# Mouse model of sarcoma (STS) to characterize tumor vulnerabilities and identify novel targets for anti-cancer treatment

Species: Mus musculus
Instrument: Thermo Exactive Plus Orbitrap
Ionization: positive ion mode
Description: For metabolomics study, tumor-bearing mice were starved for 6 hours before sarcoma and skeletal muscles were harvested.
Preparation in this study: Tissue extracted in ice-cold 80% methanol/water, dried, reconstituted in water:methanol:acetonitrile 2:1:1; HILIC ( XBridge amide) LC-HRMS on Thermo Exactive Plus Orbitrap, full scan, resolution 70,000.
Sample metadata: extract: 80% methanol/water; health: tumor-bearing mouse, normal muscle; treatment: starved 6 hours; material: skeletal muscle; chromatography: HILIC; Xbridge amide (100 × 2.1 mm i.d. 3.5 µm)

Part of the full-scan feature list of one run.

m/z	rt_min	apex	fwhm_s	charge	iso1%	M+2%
537.536	2.02	2.1e5	11	1	39	-
520.369	2.02	1.7e5	15	1	40	-
334.274	2.02	1.6e5	13	1	25	-
561.536	2.02	1.3e5	13	1	43	-
111.092	2.02	7.2e4	50	-	-	-
70.569	2.02	5.3e4	12	-	-	-
84.045	2.02	4.8e4	34	-	-	-
236.092	2.02	4.7e4	22	-	-	-
271.283	2.02	4.7e4	15	-	-	-
342.312	2.02	4.1e4	6	-	-	-
154.044	2.02	4.1e4	23	-	-	-
581.562	2.02	3.5e4	9	-	-	-
140.068	2.02	3.4e4	13	-	-	-
407.316	2.02	2.8e4	9	-	-	-
75.071	2.02	2.8e4	7	-	-	-
456.175	2.02	2.7e4	6	-	-	-
265.253	2.04	4.4e5	15	1	19	-
247.242	2.04	1.0e5	13	-	-	-
279.171	2.04	6.2e4	25	-	-	-
240.233	2.04	4.0e4	7	-	-	-
403.311	2.04	3.4e4	7	-	-	-
315.309	2.04	3.0e4	12	-	-	-
118.091	2.04	2.8e4	12	-	-	-
282.267	2.06	1.0e5	11	-	-	-
282.258	2.06	5.2e4	6	-	-	-
270.279	2.08	2.5e5	13	-	-	-
544.369	2.08	1.6e5	13	1	47	-
528.338	2.08	4.4e4	18	-	-	-
498.804	2.08	4.3e4	10	-	-	-
380.352	2.08	4.0e4	11	-	-	-
226.217	2.08	3.5e4	11	-	-	-
294.862	2.08	3.3e4	19	-	-	-
462.298	2.08	2.4e4	7	-	-	-
331.285	2.10	3.3e5	12	1	21	-
357.300	2.10	2.5e5	16	1	22	-
441.788	2.10	2.2e5	19	2	51	-
314.306	2.10	1.4e5	13	-	-	-
296.295	2.10	1.2e5	13	-	-	-
159.113	2.10	1.1e5	23	-	-	-
146.118	2.10	1.0e5	33	-	-	-
132.102	2.10	7.6e4	40	-	-	-
145.097	2.10	6.6e4	23	-	-	-
106.065	2.10	6.3e4	21	-	-	-
334.310	2.10	5.9e4	15	-	-	-
72.045	2.10	5.3e4	25	-	-	-
283.266	2.10	3.8e4	11	-	-	-
716.374	2.10	3.7e4	14	-	-	-
211.997	2.10	3.5e4	16	-	-	-
340.294	2.10	2.8e4	10	-	-	-
264.672	2.10	2.4e4	17	-	-	-
115.095	2.10	2.1e4	9	-	-	-
165.051	2.12	3.0e5	10	-	-	-
181.026	2.12	2.3e5	21	-	-	-
344.228	2.12	2.2e5	22	-	-	-
117.102	2.12	2.1e5	22	-	-	-
100.076	2.12	1.8e5	33	-	-	-
313.274	2.12	1.7e5	13	1	20	-
96.044	2.12	1.4e5	20	-	-	-
485.359	2.12	1.4e5	22	-	-	-
348.311	2.12	8.5e4	13	-	-	-
215.139	2.12	7.2e4	22	-	-	-
374.327	2.12	7.1e4	12	-	-	-
302.124	2.12	6.9e4	26	-	-	-
253.165	2.12	6.8e4	21	-	-	-
116.071	2.12	6.7e4	33	-	-	-
151.097	2.12	4.9e4	31	-	-	-
201.124	2.12	4.1e4	15	-	-	-
89.060	2.12	3.7e4	21	-	-	-
89.079	2.12	3.6e4	37	-	-	-
142.087	2.12	3.4e4	12	-	-	-
224.077	2.12	3.0e4	9	-	-	-
114.055	2.12	3.0e4	31	-	-	-
152.983	2.12	2.9e4	11	-	-	-
300.202	2.14	3.7e5	14	1	13	-
283.176	2.14	3.0e5	14	1	12	-
195.123	2.14	2.3e5	17	-	-	-
388.254	2.14	9.5e4	21	-	-	-
261.131	2.14	6.4e4	11	-	-	-
240.072	2.14	5.8e4	16	-	-	-
327.201	2.14	5.3e4	22	-	-	-
74.931	2.14	4.5e4	20	-	-	-
131.082	2.14	4.2e4	30	-	-	-
132.984	2.14	3.8e4	21	-	-	-
133.086	2.14	3.7e4	12	-	-	-
245.186	2.14	3.6e4	21	-	-	-
137.071	2.14	3.2e4	12	-	-	-
136.076	2.14	3.2e4	23	-	-	-
154.980	2.14	2.9e4	7	-	-	-
521.336	2.14	2.8e4	7	-	-	-
201.135	2.14	2.7e4	12	-	-	-
237.124	2.14	2.5e4	11	-	-	-
173.129	2.16	3.0e4	16	-	-	-
144.066	2.16	2.6e4	7	-	-	-
243.183	2.18	2.6e5	23	-	-	-
176.038	2.18	1.8e5	26	-	-	-
371.327	2.18	8.2e4	16	-	-	-
202.108	2.18	5.3e4	23	-	-	-
234.134	2.18	3.5e4	28	-	-	-
90.055	2.18	3.4e4	39	-	-	-
123.050	2.18	3.3e4	6	-	-	-
